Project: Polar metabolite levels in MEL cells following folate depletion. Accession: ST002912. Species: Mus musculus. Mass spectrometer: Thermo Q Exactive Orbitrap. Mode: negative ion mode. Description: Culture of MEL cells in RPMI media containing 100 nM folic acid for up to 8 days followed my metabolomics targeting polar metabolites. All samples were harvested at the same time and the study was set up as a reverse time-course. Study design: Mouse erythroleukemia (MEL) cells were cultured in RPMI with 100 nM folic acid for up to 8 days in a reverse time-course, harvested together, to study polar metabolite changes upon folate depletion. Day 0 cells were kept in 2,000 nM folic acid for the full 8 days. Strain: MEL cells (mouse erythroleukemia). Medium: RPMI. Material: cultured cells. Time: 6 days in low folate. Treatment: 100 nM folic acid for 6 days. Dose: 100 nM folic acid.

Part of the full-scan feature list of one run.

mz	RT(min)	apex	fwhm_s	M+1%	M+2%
294.030	11.66	3.0e4	14	-	-
380.049	11.66	3.0e4	19	-	-
137.987	11.66	2.9e4	23	-	-
185.082	11.66	2.9e4	30	-	-
351.058	11.70	3.9e5	26	13	-
117.020	11.70	3.6e5	58	-	-
431.101	11.70	2.3e5	14	13	-
253.003	11.70	9.7e4	33	-	-
154.948	11.70	8.5e4	56	-	-
149.010	11.70	6.7e4	14	-	-
254.016	11.70	6.4e4	35	-	-
643.121	11.70	5.5e4	14	-	-
432.085	11.70	5.0e4	12	-	-
125.036	11.70	4.7e4	54	-	-
174.955	11.70	4.4e4	42	-	-
158.945	11.70	4.4e4	19	-	-
321.056	11.70	4.1e4	12	-	-
364.987	11.70	3.2e4	19	-	-
304.080	11.70	3.1e4	9	-	-
166.958	11.70	3.0e4	16	-	-
154.960	11.70	2.8e4	23	-	-
175.087	11.70	2.7e4	16	-	-
312.009	11.74	3.0e5	35	-	-
78.959	11.74	2.5e5	14	-	-
356.977	11.74	1.3e5	33	-	-
338.068	11.74	8.4e4	21	-	-
170.997	11.74	7.6e4	67	-	-
247.058	11.74	6.5e4	12	-	-
300.048	11.74	6.4e4	16	-	-
238.021	11.74	4.0e4	16	-	-
276.933	11.74	3.7e4	30	-	-
197.007	11.74	3.2e4	14	-	-
175.102	11.74	2.7e4	23	-	-
518.087	11.76	6.5e4	13	16	-
390.983	11.78	3.6e5	33	17	-
288.085	11.78	9.0e4	16	-	-
509.934	11.78	7.2e4	14	22	22
273.484	11.78	6.8e4	12	-	-
762.102	11.78	3.7e4	12	-	-
197.958	11.78	3.4e4	28	-	-
258.540	11.78	3.0e4	12	-	-
503.930	11.78	2.8e4	12	-	-
91.040	11.78	2.4e4	14	-	-
386.018	11.82	5.0e5	16	10	-
205.036	11.82	4.0e5	30	-	-
244.471	11.82	2.8e5	14	-	-
380.545	11.82	1.1e5	16	-	-
210.034	11.82	8.8e4	37	-	-
256.978	11.82	7.5e4	19	-	-
253.477	11.82	7.3e4	14	-	-
407.987	11.82	7.1e4	14	-	-
374.998	11.82	6.4e4	9	-	-
744.089	11.82	5.9e4	12	-	-
274.058	11.82	5.8e4	16	-	-
143.035	11.82	5.4e4	54	-	-
292.462	11.82	4.9e4	9	-	-
468.960	11.82	4.1e4	21	-	-
278.003	11.82	3.7e4	44	-	-
158.925	11.82	3.2e4	9	-	-
323.063	11.82	2.8e4	14	-	-
405.074	11.86	3.7e5	16	17	-
359.003	11.86	2.0e5	12	-	-
306.051	11.86	1.0e5	16	-	-
226.942	11.86	9.7e4	16	-	-
175.034	11.86	7.1e4	26	-	-
667.069	11.86	6.4e4	16	-	-
550.549	11.86	6.1e4	12	-	-
334.959	11.86	5.8e4	9	-	-
203.057	11.86	4.5e4	30	-	-
377.014	11.86	4.4e4	23	-	-
521.941	11.86	4.4e4	14	-	-
291.467	11.86	4.2e4	12	-	-
188.958	11.86	3.8e4	9	-	-
560.543	11.86	3.7e4	12	-	-
505.964	11.86	3.7e4	6	11	-
110.036	11.86	3.4e4	16	-	-
86.025	11.86	3.4e4	30	-	-
235.122	11.86	3.2e4	16	-	-
677.096	11.86	3.2e4	9	-	-
163.062	11.86	2.9e4	16	-	-
177.041	11.86	2.9e4	16	-	-
93.035	11.86	2.9e4	28	-	-
322.931	11.90	2.4e5	14	-	-
236.024	11.90	1.9e5	14	-	-
649.100	11.90	1.1e5	16	22	-
549.549	11.90	1.1e5	12	46	-
452.084	11.90	1.0e5	14	20	-
148.965	11.90	6.0e4	14	-	-
166.044	11.90	5.8e4	30	-	-
636.134	11.90	5.6e4	12	-	-
225.538	11.90	5.2e4	12	-	-
304.062	11.90	4.8e4	16	-	-
113.000	11.90	4.8e4	61	-	-
731.108	11.90	4.3e4	14	-	-
272.090	11.90	4.1e4	14	-	-
175.062	11.90	3.9e4	40	-	-
267.036	11.90	3.6e4	14	-	-
400.909	11.90	3.5e4	9	-	-
355.981	11.90	3.4e4	26	-	-
173.082	11.90	2.6e4	12	-	-
